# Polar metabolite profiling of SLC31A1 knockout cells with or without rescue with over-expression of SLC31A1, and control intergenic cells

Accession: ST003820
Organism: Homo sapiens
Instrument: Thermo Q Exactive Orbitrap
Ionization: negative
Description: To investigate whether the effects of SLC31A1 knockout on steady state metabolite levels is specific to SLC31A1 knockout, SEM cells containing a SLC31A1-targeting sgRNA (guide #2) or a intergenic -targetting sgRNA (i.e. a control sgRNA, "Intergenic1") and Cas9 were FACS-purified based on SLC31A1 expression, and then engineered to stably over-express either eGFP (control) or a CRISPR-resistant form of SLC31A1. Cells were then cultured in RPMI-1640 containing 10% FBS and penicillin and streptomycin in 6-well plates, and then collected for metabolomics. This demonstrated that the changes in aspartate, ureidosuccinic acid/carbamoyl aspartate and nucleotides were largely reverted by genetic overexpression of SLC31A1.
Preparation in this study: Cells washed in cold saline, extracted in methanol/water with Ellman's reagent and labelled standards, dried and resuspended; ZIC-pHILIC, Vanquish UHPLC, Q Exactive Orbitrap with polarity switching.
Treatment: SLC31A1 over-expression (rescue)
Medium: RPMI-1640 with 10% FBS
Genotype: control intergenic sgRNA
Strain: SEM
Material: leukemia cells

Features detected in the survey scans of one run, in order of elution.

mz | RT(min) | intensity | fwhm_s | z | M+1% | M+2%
116.934 | 0.11 | 3.5e5 | 28 | - | - | -
114.936 | 0.13 | 7.0e5 | 33 | - | - | -
83.025 | 0.13 | 5.9e5 | 101 | - | - | -
105.936 | 0.18 | 2.9e5 | 93 | - | - | -
107.036 | 0.23 | 2.9e6 | 6 | - | - | -
132.057 | 0.23 | 2.3e6 | 6 | - | - | -
171.068 | 0.23 | 1.7e6 | 6 | - | - | -
131.036 | 0.23 | 1.3e6 | 6 | - | - | -
145.052 | 0.23 | 1.3e6 | 6 | - | - | -
157.052 | 0.23 | 1.1e6 | 6 | - | - | -
133.052 | 0.23 | 1.0e6 | 6 | - | - | -
121.052 | 0.23 | 9.8e5 | 6 | - | - | -
163.062 | 0.23 | 8.9e5 | 6 | - | - | -
148.052 | 0.23 | 8.8e5 | 6 | - | - | -
232.925 | 0.23 | 8.4e5 | 3 | - | - | -
159.068 | 0.23 | 8.3e5 | 6 | - | - | -
130.041 | 0.23 | 8.2e5 | 6 | - | - | -
118.041 | 0.23 | 8.1e5 | 6 | - | - | -
175.062 | 0.23 | 7.1e5 | 6 | - | - | -
122.036 | 0.23 | 6.6e5 | 6 | - | - | -
198.079 | 0.23 | 6.5e5 | 6 | - | - | -
186.078 | 0.23 | 6.3e5 | 6 | - | - | -
134.036 | 0.23 | 6.3e5 | 6 | - | - | -
136.052 | 0.23 | 6.1e5 | 6 | - | - | -
120.057 | 0.23 | 6.1e5 | 6 | - | - | -
147.068 | 0.23 | 5.7e5 | 6 | - | - | -
187.062 | 0.23 | 4.7e5 | 6 | - | - | -
177.078 | 0.23 | 4.2e5 | 6 | - | - | -
160.052 | 0.23 | 4.2e5 | 6 | - | - | -
150.067 | 0.23 | 4.0e5 | 6 | - | - | -
105.046 | 0.23 | 4.0e5 | 6 | - | - | -
162.067 | 0.23 | 4.0e5 | 6 | - | - | -
144.057 | 0.23 | 3.7e5 | 6 | - | - | -
228.089 | 0.23 | 3.7e5 | 4 | - | - | -
185.083 | 0.23 | 3.3e5 | 6 | - | - | -
255.100 | 0.23 | 3.1e5 | 4 | - | - | -
237.090 | 0.23 | 3.0e5 | 4 | - | - | -
146.072 | 0.23 | 2.9e5 | 4 | - | - | -
242.105 | 0.23 | 2.8e5 | 4 | - | - | -
116.025 | 0.23 | 2.8e5 | 6 | - | - | -
119.025 | 0.23 | 2.7e5 | 6 | - | - | -
128.035 | 0.35 | 1.6e6 | 21 | - | - | -
107.036 | 0.35 | 1.2e6 | 6 | - | - | -
132.057 | 0.35 | 1.1e6 | 6 | - | - | -
109.041 | 0.35 | 9.1e5 | 99 | - | - | -
145.052 | 0.35 | 5.9e5 | 6 | - | - | -
171.068 | 0.35 | 5.3e5 | 6 | - | - | -
91.030 | 0.35 | 5.3e5 | 99 | - | - | -
121.052 | 0.35 | 5.3e5 | 6 | - | - | -
163.063 | 0.35 | 4.8e5 | 6 | - | - | -
157.052 | 0.35 | 4.4e5 | 6 | - | - | -
131.036 | 0.35 | 3.9e5 | 4 | - | - | -
159.068 | 0.35 | 3.7e5 | 6 | - | - | -
82.041 | 0.35 | 3.4e5 | 97 | - | - | -
232.925 | 0.35 | 3.2e5 | 3 | - | - | -
175.062 | 0.35 | 3.2e5 | 6 | - | - | -
81.046 | 0.35 | 3.0e5 | 99 | - | - | -
92.025 | 0.35 | 2.6e5 | 83 | - | - | -
128.035 | 0.68 | 1.7e6 | 73 | - | - | -
232.925 | 0.68 | 3.4e5 | 3 | - | - | -
124.052 | 0.73 | 3.0e5 | 96 | - | - | -
145.052 | 0.80 | 3.3e5 | 6 | - | - | -
135.945 | 0.83 | 1.2e6 | 15 | - | - | -
232.925 | 0.85 | 3.2e5 | 3 | - | - | -
107.036 | 1.00 | 1.3e6 | 6 | - | - | -
132.057 | 1.00 | 1.3e6 | 6 | - | - | -
171.068 | 1.00 | 8.3e5 | 6 | - | - | -
145.052 | 1.00 | 8.3e5 | 6 | - | - | -
131.036 | 1.00 | 6.7e5 | 6 | - | - | -
157.052 | 1.00 | 6.7e5 | 6 | - | - | -
148.052 | 1.00 | 5.9e5 | 6 | - | - | -
121.052 | 1.00 | 5.4e5 | 6 | - | - | -
130.041 | 1.00 | 5.0e5 | 6 | - | - | -
159.068 | 1.00 | 4.8e5 | 6 | - | - | -
232.925 | 1.00 | 4.7e5 | 3 | - | - | -
163.063 | 1.00 | 4.7e5 | 6 | - | - | -
198.078 | 1.00 | 3.6e5 | 6 | - | - | -
118.041 | 1.00 | 3.2e5 | 6 | - | - | -
123.056 | 1.00 | 3.1e5 | 99 | - | - | -
175.062 | 1.00 | 3.1e5 | 6 | - | - | -
189.078 | 1.00 | 2.8e5 | 6 | - | - | -
135.945 | 1.06 | 1.2e6 | 31 | - | - | -
107.036 | 1.14 | 8.3e5 | 7 | - | - | -
232.925 | 1.14 | 7.0e5 | 3 | - | - | -
171.068 | 1.14 | 7.0e5 | 7 | - | - | -
145.052 | 1.14 | 4.7e5 | 7 | - | - | -
157.052 | 1.14 | 4.5e5 | 7 | - | - | -
131.036 | 1.14 | 4.1e5 | 7 | - | - | -
133.052 | 1.14 | 4.0e5 | 7 | - | - | -
159.068 | 1.14 | 3.9e5 | 7 | - | - | -
147.068 | 1.14 | 3.1e5 | 7 | - | - | -
292.892 | 1.14 | 3.1e5 | 6 | - | - | -
198.078 | 1.14 | 2.9e5 | 7 | - | - | -
186.078 | 1.14 | 2.8e5 | 7 | - | - | -
210.079 | 1.14 | 2.7e5 | 7 | - | - | -
144.057 | 1.14 | 2.6e5 | 7 | - | - | -
114.936 | 1.25 | 3.5e5 | 8 | - | - | -
232.925 | 1.28 | 4.1e5 | 3 | - | - | -
166.054 | 1.38 | 1.2e6 | 51 | - | - | -
232.925 | 1.41 | 6.1e5 | 3 | - | - | -
790.938 | 1.49 | 3.1e5 | 70 | 1 | 45 | -
171.068 | 1.52 | 3.0e5 | 8 | - | - | -
865.503 | 1.57 | 2.6e6 | 10 | 1 | 54 | -
836.544 | 1.57 | 2.1e6 | 19 | - | - | -
819.519 | 1.57 | 1.5e6 | 10 | 1 | 40 | -
123.902 | 1.57 | 6.5e5 | 98 | - | - | -
821.533 | 1.57 | 5.3e5 | 10 | 1 | 54 | -
773.535 | 1.57 | 5.3e5 | 10 | - | - | -
910.553 | 1.57 | 4.3e5 | 13 | - | - | -
858.523 | 1.57 | 3.0e5 | 10 | - | - | -
463.265 | 1.57 | 2.8e5 | 10 | - | - | -
834.530 | 1.60 | 2.8e6 | 16 | 1 | 63 | -
747.519 | 1.60 | 2.5e6 | 11 | - | - | -
861.551 | 1.60 | 1.8e6 | 19 | 1 | 60 | -
810.530 | 1.60 | 9.0e5 | 14 | 1 | 45 | -
911.565 | 1.60 | 8.9e5 | 11 | 1 | 52 | -
945.354 | 1.60 | 7.8e5 | 11 | 1 | 71 | -
746.514 | 1.60 | 7.4e5 | 10 | - | - | -
489.278 | 1.60 | 5.6e5 | 10 | 1 | 39 | -
697.292 | 1.60 | 3.1e5 | 7 | - | - | -
881.519 | 1.60 | 3.1e5 | 10 | - | - | -
907.534 | 1.60 | 3.1e5 | 8 | - | - | -
840.539 | 1.60 | 2.7e5 | 6 | - | - | -
883.535 | 1.63 | 2.8e6 | 14 | 1 | 52 | -
863.565 | 1.63 | 1.6e6 | 21 | - | - | -
775.550 | 1.63 | 1.2e6 | 13 | 1 | 76 | 28
722.514 | 1.63 | 1.2e6 | 30 | - | - | -
837.548 | 1.63 | 1.1e6 | 13 | 1 | 53 | 29
473.283 | 1.63 | 9.9e5 | 10 | 1 | 27 | -
749.531 | 1.63 | 8.9e5 | 14 | - | - | -
367.231 | 1.63 | 8.8e5 | 13 | - | - | -
892.571 | 1.63 | 8.5e5 | 13 | 1 | 56 | -
894.586 | 1.63 | 7.2e5 | 11 | - | - | -
857.518 | 1.63 | 5.4e5 | 11 | - | - | -
961.331 | 1.63 | 5.0e5 | 6 | - | - | -
814.560 | 1.63 | 3.7e5 | 8 | - | - | -
342.199 | 1.63 | 3.3e5 | 9 | - | - | -
738.509 | 1.63 | 2.9e5 | 10 | - | - | -
465.305 | 1.63 | 2.8e5 | 10 | - | - | -
714.509 | 1.63 | 2.8e5 | 10 | - | - | -
353.216 | 1.65 | 1.0e6 | 13 | - | - | -
381.247 | 1.65 | 9.2e5 | 10 | 1 | 33 | -
395.263 | 1.65 | 6.3e5 | 11 | 1 | 21 | -
786.530 | 1.65 | 1.7e6 | 17 | 1 | 39 | -
760.515 | 1.65 | 1.6e6 | 21 | - | - | -
822.578 | 1.65 | 1.2e6 | 14 | - | - | -
819.559 | 1.65 | 1.2e6 | 29 | - | - | -
325.168 | 1.65 | 9.9e5 | 12 | - | - | -
536.506 | 1.65 | 9.4e5 | 11 | 1 | 46 | -
765.527 | 1.65 | 6.9e5 | 13 | - | - | -
833.519 | 1.65 | 4.7e5 | 11 | - | - | -
850.608 | 1.65 | 4.2e5 | 6 | - | - | -
806.592 | 1.65 | 3.7e5 | 10 | - | - | -
752.556 | 1.65 | 3.7e5 | 10 | - | - | -
860.608 | 1.65 | 3.5e5 | 6 | - | - | -
196.984 | 1.65 | 3.3e5 | 5 | - | - | -
778.562 | 1.65 | 3.1e5 | 10 | - | - | -
325.159 | 1.65 | 2.9e5 | 6 | - | - | -
860.539 | 1.65 | 2.8e5 | 10 | - | - | -
748.527 | 1.68 | 1.9e6 | 21 | - | - | -
868.571 | 1.68 | 1.5e6 | 27 | 1 | 60 | -
311.184 | 1.68 | 1.1e6 | 8 | - | - | -
325.204 | 1.68 | 1.0e6 | 9 | - | - | -
774.544 | 1.68 | 9.9e5 | 14 | - | - | -
743.544 | 1.68 | 9.6e5 | 11 | - | - | -
866.555 | 1.68 | 9.0e5 | 14 | - | - | -
311.193 | 1.68 | 7.8e5 | 8 | - | - | -
698.559 | 1.68 | 6.7e5 | 13 | - | - | -
843.558 | 1.68 | 5.5e5 | 10 | - | - | -
645.450 | 1.68 | 4.5e5 | 11 | 1 | 26 | -
617.475 | 1.68 | 3.4e5 | 6 | - | - | -
311.198 | 1.68 | 3.0e5 | 6 | - | - | -
421.227 | 1.68 | 2.9e5 | 6 | - | - | -
463.767 | 1.68 | 2.7e5 | 5 | - | - | -
312.291 | 1.70 | 5.2e5 | 11 | - | - | -
818.556 | 1.71 | 2.6e6 | 24 | - | - | -
284.267 | 1.71 | 2.3e6 | 19 | - | - | -
766.541 | 1.71 | 2.3e6 | 30 | 1 | 47 | -
870.586 | 1.71 | 1.5e6 | 27 | 1 | 43 | -
844.571 | 1.71 | 1.4e6 | 16 | - | - | -
764.523 | 1.71 | 1.3e6 | 17 | - | - | -
849.606 | 1.71 | 1.3e6 | 75 | - | - | -
700.437 | 1.71 | 9.7e5 | 11 | - | - | -
699.497 | 1.71 | 8.4e5 | 6 | - | - | -
337.184 | 1.71 | 7.9e5 | 15 | - | - | -
895.590 | 1.71 | 5.3e5 | 13 | - | - | -
399.254 | 1.71 | 5.2e5 | 7 | - | - | -
896.602 | 1.71 | 4.9e5 | 11 | - | - | -
351.161 | 1.71 | 4.7e5 | 6 | - | - | -
697.482 | 1.71 | 3.4e5 | 6 | - | - | -
689.477 | 1.71 | 3.2e5 | 8 | - | - | -
81.298 | 1.71 | 3.0e5 | 8 | - | - | -
393.769 | 1.73 | 7.4e5 | 12 | - | - | -
297.167 | 1.73 | 4.0e5 | 8 | - | - | -
671.467 | 1.73 | 3.5e5 | 12 | - | - | -
674.485 | 1.73 | 3.3e5 | 12 | - | - | -
323.169 | 1.73 | 2.8e6 | 14 | 1 | 21 | 49
763.562 | 1.73 | 2.7e6 | 30 | 1 | 44 | -
789.550 | 1.73 | 2.7e6 | 21 | 1 | 49 | 26
183.012 | 1.73 | 2.4e6 | 13 | - | - | -
